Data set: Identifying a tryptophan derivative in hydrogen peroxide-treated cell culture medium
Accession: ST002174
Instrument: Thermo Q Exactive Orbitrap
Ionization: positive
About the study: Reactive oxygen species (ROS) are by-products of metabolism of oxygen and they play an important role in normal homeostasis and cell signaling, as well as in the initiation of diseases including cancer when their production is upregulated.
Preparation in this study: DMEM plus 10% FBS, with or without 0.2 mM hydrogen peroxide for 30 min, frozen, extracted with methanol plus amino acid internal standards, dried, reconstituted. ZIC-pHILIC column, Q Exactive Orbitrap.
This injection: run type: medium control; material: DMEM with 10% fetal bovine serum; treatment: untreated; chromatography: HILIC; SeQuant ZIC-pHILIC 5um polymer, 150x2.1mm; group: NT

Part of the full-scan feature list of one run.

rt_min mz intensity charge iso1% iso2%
2.93 177.113 9.4e4 - - -
2.93 200.117 8.4e4 - - -
2.93 255.122 6.9e4 - - -
2.96 209.059 2.9e5 - - -
2.96 232.169 1.9e5 - - -
2.96 206.066 1.9e5 - - -
2.96 225.148 1.7e5 - - -
2.96 246.148 1.6e5 - - -
2.96 267.185 1.6e5 - - -
2.96 178.112 1.5e5 - - -
2.96 360.977 1.4e5 - - -
2.96 286.309 1.2e5 - - -
2.96 272.127 1.1e5 - - -
2.96 361.985 1.1e5 - - -
2.96 272.221 1.1e5 - - -
2.96 211.169 1.0e5 - - -
2.96 228.232 9.7e4 - - -
2.96 244.226 9.7e4 - - -
2.96 330.115 9.3e4 - - -
2.96 300.064 9.2e4 - - -
2.96 287.148 6.3e4 - - -
2.96 304.247 5.4e4 - - -
2.99 116.053 3.3e5 - - -
2.99 272.185 1.5e5 - - -
2.99 200.200 1.2e5 - - -
2.99 235.132 9.4e4 - - -
2.99 328.153 8.8e4 - - -
2.99 550.385 6.6e4 - - -
2.99 506.359 6.0e4 - - -
3.02 243.127 2.8e5 - - -
3.02 255.158 2.3e5 - - -
3.02 213.091 1.8e5 - - -
3.02 434.338 1.3e5 - - -
3.02 327.336 8.4e4 - - -
3.02 319.180 6.6e4 - - -
3.02 546.353 6.5e4 - - -
3.02 219.137 5.9e4 - - -
3.04 359.987 2.5e5 - - -
3.04 508.375 2.3e5 - - -
3.04 269.099 1.9e5 - - -
3.04 480.344 1.9e5 - - -
3.04 274.083 1.7e5 - - -
3.04 544.338 1.2e5 - - -
3.04 207.159 1.2e5 - - -
3.04 482.323 1.1e5 - - -
3.04 257.056 1.1e5 - - -
3.04 510.354 1.0e5 - - -
3.04 211.096 1.0e5 - - -
3.04 267.061 8.1e4 - - -
3.04 272.131 8.1e4 - - -
3.04 203.121 8.0e4 - - -
3.04 311.205 7.8e4 - - -
3.04 268.211 7.7e4 - - -
3.04 224.128 7.5e4 - - -
3.04 251.127 7.2e4 - - -
3.04 121.101 6.9e4 - - -
3.04 304.180 6.7e4 - - -
3.04 332.084 6.6e4 - - -
3.04 292.175 6.3e4 - - -
3.04 237.148 5.8e4 - - -
3.04 139.112 5.3e4 - - -
3.04 502.291 5.3e4 - - -
3.07 328.232 3.5e5 - - -
3.07 358.979 3.0e5 - - -
3.07 123.081 1.7e5 - - -
3.07 149.059 1.2e5 - - -
3.07 298.185 1.2e5 - - -
3.07 466.328 1.0e5 - - -
3.07 438.297 9.6e4 - - -
3.07 510.391 8.3e4 - - -
3.07 584.427 8.0e4 - - -
3.07 398.274 7.7e4 - - -
3.07 97.065 7.7e4 - - -
3.07 200.164 7.6e4 - - -
3.07 239.163 7.5e4 - - -
3.07 258.278 6.0e4 - - -
3.07 217.106 5.4e4 - - -
3.07 230.211 5.3e4 - - -
3.07 223.132 5.3e4 - - -
3.09 88.022 2.9e5 - - -
3.09 178.035 2.4e5 - - -
3.09 218.154 1.3e5 - - -
3.09 787.667 8.3e4 1 57 -
3.09 317.188 7.2e4 - - -
3.11 267.180 2.8e5 - - -
3.11 494.323 2.4e5 1 30 -
3.11 520.330 1.4e5 - - -
3.11 285.093 1.2e5 - - -
3.11 260.185 1.0e5 - - -
3.11 564.358 9.9e4 - - -
3.11 556.396 9.9e4 - - -
3.11 437.347 9.9e4 - - -
3.11 314.216 9.5e4 - - -
3.11 267.158 8.9e4 - - -
3.11 246.169 7.4e4 - - -
3.11 225.134 7.4e4 - - -
3.11 518.320 7.0e4 - - -
3.11 169.086 6.8e4 - - -
3.11 186.148 6.5e4 - - -
3.11 257.221 5.9e4 - - -
3.11 199.169 5.5e4 - - -
3.13 251.980 3.5e5 - - -
3.13 216.195 3.5e5 - - -
3.13 196.144 2.2e5 - - -
3.13 223.153 1.9e5 - - -
3.13 468.307 1.8e5 1 24 -
3.13 336.119 1.3e5 - - -
3.13 234.148 1.2e5 - - -
3.13 240.180 1.2e5 - - -
3.13 239.030 1.0e5 - - -
3.13 229.143 9.4e4 - - -
3.13 220.133 8.1e4 - - -
3.13 290.159 6.5e4 - - -
3.13 169.133 6.3e4 - - -
3.13 179.106 5.2e4 - - -
3.13 169.122 4.8e4 - - -
3.13 137.096 4.3e4 - - -
3.13 357.955 3.9e4 - - -
3.16 214.157 1.5e5 - - -
3.16 224.019 1.2e5 - - -
3.16 171.108 1.2e5 - - -
3.16 211.132 9.5e4 - - -
3.16 204.101 6.6e4 - - -
3.16 253.143 5.3e4 - - -
3.19 183.101 3.7e5 - - -
3.19 215.096 1.9e5 - - -
3.19 360.059 1.9e5 - - -
3.19 130.032 1.7e5 - - -
3.19 253.979 1.4e5 - - -
3.19 253.164 1.3e5 - - -
3.19 192.101 1.0e5 - - -
3.19 220.144 8.5e4 - - -
3.19 144.102 7.8e4 - - -
3.19 237.169 7.5e4 - - -
3.19 227.127 6.9e4 - - -
3.19 200.085 5.8e4 - - -
3.19 165.091 5.3e4 - - -
3.19 172.146 5.0e4 - - -
3.19 199.132 4.3e4 - - -
3.21 175.090 3.1e5 - - -
3.21 476.305 2.6e5 - - -
3.21 213.104 2.5e5 - - -
3.21 270.190 2.4e5 - - -
3.21 218.138 1.7e5 - - -
3.21 171.190 1.4e5 - - -
3.21 198.185 1.4e5 - - -
3.21 230.247 1.4e5 - - -
3.21 289.247 1.4e5 - - -
3.21 257.106 1.3e5 - - -
3.21 340.232 1.1e5 - - -
3.21 204.138 1.0e5 - - -
3.21 277.127 1.0e5 - - -
3.21 266.172 8.6e4 - - -
3.21 323.205 8.0e4 - - -
3.21 303.173 7.4e4 - - -
3.21 295.056 6.9e4 - - -
3.21 812.614 6.6e4 - - -
3.21 227.164 6.5e4 - - -
3.21 115.087 6.3e4 - - -
3.21 815.697 6.2e4 - - -
3.21 89.071 6.1e4 - - -
3.21 218.081 5.0e4 - - -
3.21 208.169 4.9e4 - - -
3.21 275.203 4.2e4 - - -
3.21 307.180 4.0e4 - - -
3.23 294.154 3.1e5 - - -
3.23 282.072 3.0e5 - - -
3.23 279.169 1.5e5 - - -
3.23 207.112 8.9e4 - - -
3.23 253.045 8.3e4 - - -
3.23 203.084 7.7e4 - - -
3.23 176.070 6.9e4 - - -
3.23 302.304 6.4e4 - - -
3.23 115.076 6.1e4 - - -
3.23 325.121 5.8e4 - - -
3.23 180.174 5.4e4 - - -
3.23 239.127 4.6e4 - - -
3.23 241.190 4.6e4 - - -
3.23 202.180 4.4e4 - - -
3.23 237.014 4.4e4 - - -
3.23 286.179 3.8e4 - - -
3.25 343.294 1.9e5 1 19 -
3.25 209.138 1.5e5 - - -
3.25 117.091 6.2e4 - - -
3.25 194.153 6.1e4 - - -
3.25 371.226 5.2e4 - - -
3.25 371.253 3.6e4 - - -
3.28 210.170 2.3e5 - - -
3.28 211.144 1.0e5 - - -
3.28 228.105 5.6e4 - - -
3.28 186.094 5.4e4 - - -
3.28 268.175 5.3e4 - - -
3.28 276.180 4.7e4 - - -
3.28 227.138 4.6e4 - - -
3.28 228.116 3.6e4 - - -
3.28 210.112 3.4e4 - - -
3.30 190.089 3.1e5 - - -
3.30 194.096 1.3e5 - - -
3.30 247.153 6.7e4 - - -
3.30 229.118 6.2e4 - - -
3.30 211.122 6.1e4 - - -
3.30 165.102 4.0e4 - - -
3.32 245.185 2.1e5 - - -
3.32 128.107 1.0e5 - - -
3.32 256.096 8.8e4 - - -
3.32 248.127 6.9e4 - - -
3.32 238.035 6.8e4 - - -
3.32 135.101 5.5e4 - - -
3.32 164.074 5.2e4 - - -
3.35 142.097 3.3e5 - - -
3.35 327.200 3.0e5 - - -
3.35 187.107 2.8e5 - - -
3.35 165.031 2.7e5 - - -
3.35 212.164 2.6e5 - - -
3.35 184.108 2.2e5 - - -
3.35 172.133 1.7e5 - - -
3.35 167.106 1.5e5 - - -
3.35 182.057 1.3e5 - - -
3.35 348.310 1.0e5 - - -
3.35 179.063 9.8e4 - - -
3.35 215.127 9.6e4 - - -
3.35 256.706 7.5e4 - - -
3.35 271.176 6.3e4 - - -
3.35 232.154 5.6e4 - - -
3.35 229.085 5.2e4 - - -
3.35 109.065 2.8e4 - - -
3.37 262.164 2.5e5 - - -
3.37 156.102 2.2e5 - - -
3.37 323.169 2.1e5 - - -
3.37 276.122 1.9e5 - - -
3.37 326.197 1.7e5 - - -
3.37 340.195 1.6e5 - - -
3.37 298.273 1.6e5 - - -
3.37 197.117 1.5e5 - - -
3.37 453.342 1.5e5 - - -
3.37 219.112 1.4e5 - - -
3.37 190.143 1.2e5 - - -
3.37 212.139 1.0e5 - - -
3.37 185.117 1.0e5 - - -
3.37 158.117 9.6e4 - - -
3.37 265.128 9.5e4 - - -
3.37 251.148 9.5e4 - - -
3.37 233.138 9.3e4 - - -
3.37 270.111 9.1e4 - - -
3.37 265.154 8.3e4 - - -
3.37 111.092 8.2e4 - - -
3.37 186.112 8.1e4 - - -
3.37 199.096 7.6e4 - - -
3.37 387.718 7.6e4 - - -
3.37 282.190 7.4e4 - - -
3.37 280.175 6.1e4 - - -
3.37 111.117 6.0e4 - - -
3.37 257.148 5.9e4 - - -
3.37 153.091 5.9e4 - - -
3.37 366.144 4.8e4 - - -
3.37 200.128 4.6e4 - - -
3.37 114.055 4.5e4 - - -
3.37 151.111 4.5e4 - - -
3.37 107.086 4.5e4 - - -
3.37 243.122 4.2e4 - - -
3.37 72.045 4.1e4 - - -
3.37 244.153 4.1e4 - - -
3.37 213.123 3.8e4 - - -
3.37 171.138 3.6e4 - - -
3.37 209.117 3.6e4 - - -
3.37 248.149 3.6e4 - - -
3.37 185.128 3.1e4 - - -
3.37 193.133 3.0e4 - - -
3.39 174.112 3.4e5 - - -
3.39 187.144 3.3e5 - - -
3.39 198.148 3.2e5 - - -
3.39 216.159 2.4e5 - - -
3.39 231.170 2.4e5 - - -
3.39 202.086 2.1e5 - - -
3.39 229.154 1.9e5 - - -
3.39 296.169 1.8e5 - - -
3.39 282.171 1.7e5 - - -
3.39 116.071 1.6e5 - - -
3.39 204.122 1.6e5 - - -
3.39 279.148 1.6e5 - - -
3.39 261.130 1.5e5 - - -
3.39 282.136 1.3e5 - - -
3.39 230.149 1.3e5 - - -
3.39 201.112 1.3e5 - - -
3.39 107.049 1.1e5 - - -
3.39 261.069 1.0e5 - - -
3.39 388.217 1.0e5 - - -
3.39 173.128 9.3e4 - - -
3.39 208.096 9.1e4 - - -
3.39 238.107 8.9e4 - - -
3.39 220.096 8.9e4 - - -
3.39 155.106 8.5e4 - - -
3.39 234.133 7.6e4 - - -
3.39 196.096 7.0e4 - - -
3.39 236.149 7.0e4 - - -
3.39 342.263 6.8e4 - - -
3.39 172.096 6.7e4 - - -
3.39 111.081 6.6e4 - - -
3.39 221.137 6.4e4 - - -
3.39 192.123 6.4e4 - - -
3.39 135.117 6.4e4 - - -
3.39 222.133 6.3e4 - - -
3.39 219.076 6.1e4 - - -
3.39 141.091 5.9e4 - - -
3.39 245.137 5.9e4 - - -
3.39 201.159 5.7e4 - - -
3.39 161.074 5.2e4 - - -
3.39 244.165 5.0e4 - - -
3.39 171.101 4.8e4 - - -
3.39 242.174 4.6e4 - - -
3.39 216.122 4.5e4 - - -
3.39 260.148 4.3e4 - - -
3.39 313.175 4.2e4 - - -
3.39 285.132 3.7e4 - - -
3.39 109.076 3.4e4 - - -
3.39 307.095 3.2e4 - - -
3.39 354.408 3.0e4 - - -
3.42 279.143 3.1e5 - - -
3.42 125.071 1.1e5 - - -
3.42 166.086 1.0e5 - - -
3.42 137.082 7.5e4 - - -
3.42 163.098 4.8e4 - - -
3.42 228.122 3.9e4 - - -
3.45 124.087 1.9e5 - - -
3.45 369.351 1.5e5 1 29 -
3.45 307.114 5.5e4 - - -
3.45 166.980 3.2e4 - - -
3.45 299.276 3.0e4 - - -
3.45 216.134 2.9e4 - - -
3.47 354.144 1.2e5 1 23 -
3.47 105.074 3.5e4 - - -
3.49 195.171 2.2e5 - - -
3.49 174.091 4.0e4 - - -
3.49 272.112 3.3e4 - - -
3.51 195.072 2.9e5 1 13 -
3.51 75.056 9.4e4 - - -
3.51 87.056 8.4e4 - - -
3.51 194.973 5.6e4 - - -
3.51 203.223 5.1e4 - - -
3.51 136.076 4.8e4 - - -
3.51 292.107 4.6e4 - - -
3.51 215.978 4.2e4 - - -
3.51 169.108 3.8e4 - - -
3.51 302.987 2.9e4 - - -
3.51 142.123 2.8e4 - - -
3.51 84.045 2.7e4 - - -
3.51 179.092 2.6e4 - - -
3.51 445.164 2.6e4 - - -
3.53 173.074 3.0e5 - - -
3.53 300.991 2.2e5 - - -
3.53 331.955 6.8e4 - - -
3.53 166.097 6.8e4 - - -
3.53 160.133 4.5e4 - - -
3.53 98.060 3.9e4 - - -
3.53 150.055 3.5e4 - - -
3.53 207.123 2.8e4 - - -
3.53 158.081 2.8e4 - - -
3.56 178.115 2.6e4 - - -
3.58 235.079 7.9e4 - - -
3.58 186.123 3.8e4 - - -
3.58 213.073 3.8e4 - - -
3.58 180.159 3.0e4 - - -
3.58 178.107 2.6e4 - - -
3.60 250.050 2.1e5 1 9 -
3.60 217.104 1.0e5 - - -
3.60 174.149 9.0e4 - - -
3.60 246.242 6.5e4 - - -
3.60 238.164 5.2e4 - - -
3.60 191.091 3.9e4 - - -
3.60 212.204 3.6e4 - - -
3.62 123.040 1.3e5 - - -
3.62 330.947 1.3e5 - - -
3.62 298.346 1.0e5 1 22 -
3.62 139.050 7.1e4 - - -
3.62 190.053 5.4e4 - - -
3.62 134.071 5.1e4 - - -
3.62 194.037 4.5e4 - - -
3.62 256.058 4.1e4 - - -
3.62 106.087 3.1e4 - - -
3.62 224.149 3.0e4 - - -
3.62 112.076 2.6e4 - - -
3.65 165.048 1.8e5 - - -
3.65 190.049 1.3e5 - - -
3.65 215.070 1.2e5 1 20 -
3.65 152.128 5.1e4 - - -
3.65 124.076 2.8e4 - - -
3.67 332.946 5.6e4 - - -
3.67 164.054 3.7e4 - - -
3.67 258.927 3.6e4 - - -
3.67 255.921 2.8e4 - - -
3.69 236.091 1.4e5 - - -
3.69 256.929 1.1e5 - - -
3.69 227.175 4.2e4 - - -
3.69 184.144 3.6e4 - - -
3.69 212.206 3.0e4 - - -
3.69 171.076 2.6e4 - - -
3.71 267.144 3.0e5 1 13 -
3.71 142.086 2.1e5 - - -
3.71 103.087 9.9e4 1 15 -
3.71 111.056 9.8e4 - - -
